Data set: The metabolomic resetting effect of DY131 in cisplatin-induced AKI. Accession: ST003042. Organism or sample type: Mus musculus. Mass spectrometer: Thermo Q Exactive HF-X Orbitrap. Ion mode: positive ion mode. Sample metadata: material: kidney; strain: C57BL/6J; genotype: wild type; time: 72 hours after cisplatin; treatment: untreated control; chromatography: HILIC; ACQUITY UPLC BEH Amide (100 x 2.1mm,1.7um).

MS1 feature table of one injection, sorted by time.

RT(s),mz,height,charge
435,270.1,5.2e4,-
435,783.2,5.0e4,-
435,145.1,3.6e4,-
435,408.1,2.9e4,-
435,401.1,2.8e4,-
435,293.1,1.7e4,-
436,164.1,1.1e5,-
436,273.2,7.9e4,-
437,428.0,2.2e5,-
437,544.1,1.1e5,-
437,545.1,8.6e4,-
437,289.1,8.3e4,-
437,601.3,5.7e4,-
437,199.2,3.4e4,-
437,314.2,3.4e4,-
437,316.1,3.3e4,-
437,411.2,2.0e4,-
437,267.1,1.6e4,-
438,97.1,2.9e5,-
438,388.2,2.8e5,1
438,225.2,1.2e5,-
438,217.0,1.1e5,-
438,285.1,9.8e4,-
438,235.1,7.7e4,-
438,215.1,5.9e4,-
438,366.1,4.7e4,-
438,275.1,3.3e4,-
438,527.1,2.9e4,-
438,249.1,2.3e5,1
438,152.1,7.6e4,-
438,454.2,7.5e4,-
438,291.2,7.4e4,-
438,272.1,6.4e4,-
438,330.1,4.8e4,-
438,375.1,2.8e4,-
438,483.1,2.6e4,-
438,482.1,2.4e4,-
439,276.1,1.9e5,-
439,319.1,1.3e5,-
439,204.1,8.3e4,-
439,260.1,4.7e4,-
439,209.2,4.2e4,-
439,486.0,3.5e4,-
440,309.1,2.1e5,-
440,306.1,1.7e5,-
440,331.1,9.9e4,-
440,374.2,8.7e4,1
440,328.1,4.4e4,-
440,210.1,3.3e4,-
441,186.1,6.7e4,-
441,363.1,5.4e4,-
441,358.2,4.2e4,-
441,359.1,3.1e4,-
441,391.1,1.6e4,-
442,305.1,1.1e5,-
442,234.1,8.7e4,-
442,212.2,4.4e4,-
442,373.1,4.3e4,-
442,166.1,3.8e4,-
442,289.3,2.7e4,-
443,84.0,2.4e5,-
443,142.0,2.1e5,-
443,347.1,1.8e5,-
443,575.1,1.5e5,-
443,139.1,6.5e4,-
443,159.1,6.5e4,-
443,295.1,6.3e4,-
443,395.1,3.6e4,-
443,412.1,2.8e4,-
444,582.1,2.0e5,-
444,365.2,1.9e5,-
444,284.2,7.7e4,-
444,323.1,5.0e4,-
444,328.2,3.3e4,-
444,81.0,1.8e4,-
445,275.1,1.6e5,-
445,191.1,1.5e5,-
445,342.1,4.6e4,-
445,176.1,2.0e4,-
446,810.1,2.3e5,1
446,274.1,5.9e4,-
446,337.1,5.5e4,-
446,236.1,3.6e4,-
447,500.1,2.5e5,1
447,327.1,1.6e5,-
447,584.1,1.3e5,-
447,530.1,9.1e4,-
447,313.1,2.3e4,-
448,389.2,2.0e5,-
448,231.1,1.4e5,-
448,285.1,8.6e4,-
448,244.1,3.7e4,-
448,397.2,2.6e4,-
449,310.2,1.9e5,1
449,271.1,1.4e5,-
449,225.2,1.3e5,-
449,467.0,1.1e5,-
449,458.1,1.0e5,-
449,292.1,9.5e4,-
449,485.1,8.9e4,-
